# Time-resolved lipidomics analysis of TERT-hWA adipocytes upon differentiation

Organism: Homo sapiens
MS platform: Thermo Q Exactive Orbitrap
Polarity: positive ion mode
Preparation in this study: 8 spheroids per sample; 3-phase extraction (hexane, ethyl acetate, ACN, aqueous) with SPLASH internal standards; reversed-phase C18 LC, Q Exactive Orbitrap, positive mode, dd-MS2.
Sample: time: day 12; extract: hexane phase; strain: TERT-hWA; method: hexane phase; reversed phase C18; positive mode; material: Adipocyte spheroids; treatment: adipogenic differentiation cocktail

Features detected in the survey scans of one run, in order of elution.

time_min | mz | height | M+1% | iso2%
25.56 | 672.7785 | 4.3e4 | - | -
25.56 | 391.2583 | 3.9e4 | - | -
25.61 | 455.3141 | 5.5e4 | - | -
25.61 | 378.2129 | 5.5e4 | - | -
25.61 | 336.2021 | 5.2e4 | - | -
25.61 | 330.2642 | 5.1e4 | - | -
25.61 | 328.2486 | 4.6e4 | - | -
25.61 | 278.2694 | 4.2e4 | - | -
25.65 | 468.8157 | 8.1e4 | - | -
25.65 | 563.8224 | 5.9e4 | - | -
25.65 | 316.2122 | 5.1e4 | - | -
25.65 | 368.4256 | 4.4e4 | - | -
25.70 | 670.8384 | 5.5e4 | - | -
25.70 | 773.2755 | 5.2e4 | - | -
25.70 | 432.2817 | 4.7e4 | - | -
25.70 | 500.2439 | 4.5e4 | - | -
25.74 | 415.3169 | 4.9e4 | - | -
25.79 | 311.2208 | 5.1e4 | - | -
25.79 | 258.2070 | 4.6e4 | - | -
25.79 | 274.1887 | 4.5e4 | - | -
25.79 | 567.5740 | 4.4e4 | - | -
25.83 | 363.3113 | 4.7e4 | - | -
25.83 | 832.2419 | 4.6e4 | - | -
25.83 | 310.2006 | 4.5e4 | - | -
25.83 | 304.3004 | 4.4e4 | - | -
25.83 | 341.2675 | 4.3e4 | - | -
25.87 | 356.3892 | 4.8e4 | - | -
25.87 | 297.2792 | 4.7e4 | - | -
25.92 | 686.4403 | 6.2e4 | - | -
25.92 | 277.1782 | 5.2e4 | - | -
25.92 | 585.4496 | 4.4e4 | - | -
25.96 | 260.1497 | 5.0e4 | - | -
25.96 | 341.9302 | 5.0e4 | - | -
25.96 | 311.2949 | 4.2e4 | - | -
26.01 | 612.8797 | 6.6e4 | - | -
26.01 | 385.2357 | 5.6e4 | - | -
26.01 | 307.1898 | 5.1e4 | - | -
26.01 | 818.7816 | 4.4e4 | - | -
26.01 | 606.7880 | 4.3e4 | - | -
26.05 | 990.9437 | 8.0e4 | - | -
26.05 | 462.1474 | 7.0e4 | - | -
26.05 | 409.9184 | 4.4e4 | - | -
26.05 | 680.8676 | 4.2e4 | - | -
26.14 | 583.3788 | 5.9e4 | - | -
26.14 | 330.1702 | 4.9e4 | - | -
26.14 | 702.5374 | 4.7e4 | - | -
26.14 | 341.3055 | 4.1e4 | - | -
26.18 | 336.2023 | 5.0e4 | - | -
26.18 | 463.1317 | 4.3e4 | - | -
26.18 | 279.1938 | 3.9e4 | - | -
26.23 | 465.3778 | 6.7e4 | - | -
26.23 | 439.8727 | 6.2e4 | - | -
26.23 | 548.3762 | 5.6e4 | - | -
26.23 | 541.4514 | 5.4e4 | - | -
26.23 | 267.2687 | 4.6e4 | - | -
26.36 | 335.2563 | 5.1e4 | - | -
26.36 | 258.1705 | 5.0e4 | - | -
26.36 | 429.3196 | 5.0e4 | - | -
26.36 | 389.2546 | 4.5e4 | - | -
26.40 | 606.7880 | 4.8e4 | - | -
26.45 | 536.8037 | 6.7e4 | - | -
26.45 | 434.7808 | 5.2e4 | - | -
26.45 | 368.2648 | 4.6e4 | - | -
26.45 | 488.9561 | 4.4e4 | - | -
26.45 | 468.8732 | 3.9e4 | - | -
26.49 | 256.0796 | 4.4e4 | - | -
26.54 | 371.8852 | 5.2e4 | - | -
26.54 | 485.3600 | 4.8e4 | - | -
26.58 | 295.1519 | 6.5e4 | - | -
26.58 | 701.2561 | 5.0e4 | - | -
26.58 | 497.3982 | 5.0e4 | - | -
26.58 | 810.7538 | 4.5e4 | - | -
26.62 | 513.3718 | 8.5e4 | - | -
26.62 | 268.1992 | 6.5e4 | - | -
26.62 | 295.1157 | 5.9e4 | - | -
26.62 | 259.2055 | 4.6e4 | - | -
26.62 | 493.8947 | 4.3e4 | - | -
26.67 | 385.2353 | 5.2e4 | - | -
26.67 | 304.3003 | 4.4e4 | - | -
26.67 | 356.3890 | 4.0e4 | - | -
26.71 | 361.8564 | 4.7e4 | - | -
26.71 | 310.2008 | 4.2e4 | - | -
26.76 | 400.8848 | 6.0e4 | - | -
26.76 | 355.2821 | 4.9e4 | - | -
26.80 | 303.2897 | 7.8e4 | - | -
26.80 | 267.2688 | 4.2e4 | - | -
26.84 | 372.3198 | 1.7e5 | - | -
26.84 | 344.1048 | 8.9e4 | - | -
26.84 | 297.2792 | 5.4e4 | - | -
26.84 | 288.2537 | 5.4e4 | - | -
26.84 | 527.8671 | 4.7e4 | - | -
26.89 | 625.2378 | 1.4e5 | - | -
26.89 | 827.7098 | 5.1e4 | - | -
26.89 | 341.3056 | 4.8e4 | - | -
26.89 | 538.1451 | 4.8e4 | - | -
26.89 | 266.1965 | 4.7e4 | - | -
26.89 | 309.1678 | 4.2e4 | - | -
26.93 | 699.2569 | 1.5e5 | - | -
26.93 | 381.3412 | 6.4e4 | - | -
26.93 | 425.9071 | 5.7e4 | - | -
